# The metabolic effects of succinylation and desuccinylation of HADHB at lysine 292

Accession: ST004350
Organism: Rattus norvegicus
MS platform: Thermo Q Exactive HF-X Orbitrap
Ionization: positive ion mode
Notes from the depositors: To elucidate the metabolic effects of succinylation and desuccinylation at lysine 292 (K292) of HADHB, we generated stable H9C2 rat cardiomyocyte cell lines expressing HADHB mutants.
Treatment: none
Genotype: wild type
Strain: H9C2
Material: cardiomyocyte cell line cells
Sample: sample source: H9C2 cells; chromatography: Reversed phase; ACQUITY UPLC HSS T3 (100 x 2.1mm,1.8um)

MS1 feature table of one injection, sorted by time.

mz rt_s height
425.4821 173 3.3e6
245.1863 173 2.3e6
506.7715 173 2.0e6
778.0679 173 1.7e6
478.2350 173 1.4e6
225.1100 173 1.2e6
229.1431 173 9.3e5
379.3053 173 8.5e5
169.9776 173 7.8e5
85.0652 173 7.8e5
431.8255 174 4.6e6
297.1590 174 4.0e6
587.4530 174 1.3e6
615.6925 174 1.3e6
393.7235 174 1.2e6
705.9320 174 1.1e6
302.1452 174 9.6e5
99.5126 174 8.9e5
163.1243 174 8.3e5
312.1645 175 5.1e6
717.7059 175 3.5e6
452.7113 175 3.0e6
496.2273 175 2.9e6
387.4789 175 2.2e6
415.2669 175 2.2e6
754.1576 175 1.9e6
386.2359 175 1.6e6
587.3082 175 1.5e6
223.0946 175 1.4e6
125.0600 175 1.1e6
146.9805 175 1.1e6
156.0767 175 1.0e6
223.1538 175 1.0e6
334.1406 175 9.8e5
179.0684 175 8.8e5
537.1658 175 8.0e5
151.0617 175 7.8e5
138.0915 176 4.8e6
754.4023 176 2.8e6
549.2888 176 2.7e6
183.1014 176 2.6e6
245.1367 176 1.7e6
387.7290 176 1.5e6
624.1839 176 1.5e6
624.3269 176 1.2e6
506.5203 176 1.0e6
96.0450 176 9.4e5
260.1502 176 8.7e5
202.0897 176 8.6e5
85.0847 176 8.3e5
619.4384 176 2.1e6
240.7819 176 1.0e6
470.2990 176 7.7e5
105.0339 177 6.8e6
705.7914 177 1.5e6
931.4810 177 1.1e6
549.8419 177 1.0e6
96.9224 177 1.0e6
201.0891 177 8.5e5
180.0657 178 1.0e7
379.2242 178 3.7e6
409.1949 178 3.5e6
421.2445 178 3.4e6
313.1617 178 1.3e6
617.8224 179 5.4e6
828.2623 179 4.0e6
420.9940 179 3.9e6
285.1571 179 3.3e6
240.1224 179 2.8e6
706.3697 179 2.2e6
560.9908 179 1.9e6
271.0771 179 1.7e6
618.4480 179 1.6e6
144.0806 179 9.6e5
618.0772 179 5.4e6
549.3993 179 4.0e6
617.6990 179 2.1e6
619.0713 179 1.8e6
404.5839 179 1.7e6
136.9403 179 8.5e5
263.0849 179 8.5e5
144.1746 180 3.2e6
705.9427 180 2.2e6
337.1672 180 2.1e6
158.1175 180 7.7e5
371.2271 181 1.0e7
393.2084 181 9.0e6
549.5098 181 3.9e6
618.3247 181 3.7e6
549.6201 181 3.6e6
109.0227 181 2.8e6
706.2241 181 2.2e6
610.2824 181 1.7e6
587.7358 181 9.5e5
212.1647 181 9.3e5
80.0501 182 9.4e6
617.9464 182 8.5e6
706.0838 182 2.4e6
706.5165 182 1.9e6
619.4448 182 1.5e6
618.5732 182 1.5e6
254.1022 182 2.1e6
549.1784 182 1.9e6
619.3164 182 1.3e6
213.1101 182 1.2e6
767.6771 182 1.1e6
355.6923 183 4.7e6
355.9445 183 3.7e6
473.9232 183 2.2e6
641.8254 183 1.2e6
218.9848 183 1.2e6
195.0997 183 1.1e6
472.9182 183 8.8e5
200.0470 183 7.8e5
618.2010 184 4.8e6
493.7045 184 3.7e6
986.3961 184 2.6e6
188.1281 184 2.3e6
638.7981 184 1.8e6
156.0478 184 1.5e6
255.1205 184 1.5e6
722.3745 184 1.4e6
111.5190 184 1.1e6
572.2922 184 9.9e5
434.4287 185 5.5e6
542.2870 185 4.9e6
542.0369 185 4.5e6
434.6317 185 2.3e6
149.1176 185 2.0e6
620.8256 185 1.8e6
620.9348 185 1.5e6
529.1770 185 9.5e5
171.0990 185 5.4e6
285.6673 185 3.8e6
614.2899 185 2.0e6
484.6977 185 1.3e6
94.5464 185 9.7e5
126.0917 185 9.1e5
589.4527 185 8.4e5
102.0917 186 7.3e6
610.1866 186 1.9e6
243.1344 186 1.5e6
160.0757 186 1.4e6
112.8960 186 1.1e6
428.9872 186 1.0e6
210.0094 186 8.5e5
219.1135 187 9.5e6
202.0853 187 7.6e6
409.5710 187 3.3e6
459.7406 187 1.9e6
83.0634 187 1.5e6
176.1047 187 1.1e6
110.5223 188 3.6e6
828.2503 188 1.6e6
402.9915 188 1.6e6
424.4978 188 1.3e6
274.0919 188 1.0e6
215.1260 188 5.4e6
327.7306 188 4.7e6
438.7184 188 4.1e6
110.0603 188 2.2e6
402.7397 188 2.1e6
713.8611 188 1.1e6
239.0902 188 1.1e6
415.2534 189 6.8e6
437.2363 189 5.5e6
502.5115 189 3.9e6
502.2628 189 3.2e6
356.8787 189 1.7e6
281.0959 189 1.6e6
424.7469 189 8.8e5
221.1047 190 2.7e6
453.2083 190 2.6e6
226.1440 190 1.4e6
193.1432 190 1.2e6
305.1163 190 8.5e5
508.9594 191 1.9e6
244.1550 191 1.2e6
99.5317 191 8.6e5
238.1103 191 8.4e5
250.1104 191 8.0e5
379.8639 191 2.4e6
416.2587 191 1.3e6
289.8301 191 1.2e6
602.8348 191 1.2e6
210.0588 191 1.1e6
435.2515 191 1.0e6
112.5196 191 8.6e5
80.0500 192 8.9e6
691.3235 192 1.3e6
134.0603 192 8.2e5
162.0914 193 1.8e6
163.0750 193 1.7e6
158.5410 193 9.7e5
91.0549 194 5.9e6
178.0863 194 1.6e6
471.5892 194 1.1e6
338.1959 194 7.6e6
579.3076 194 2.3e6
242.1089 194 2.0e6
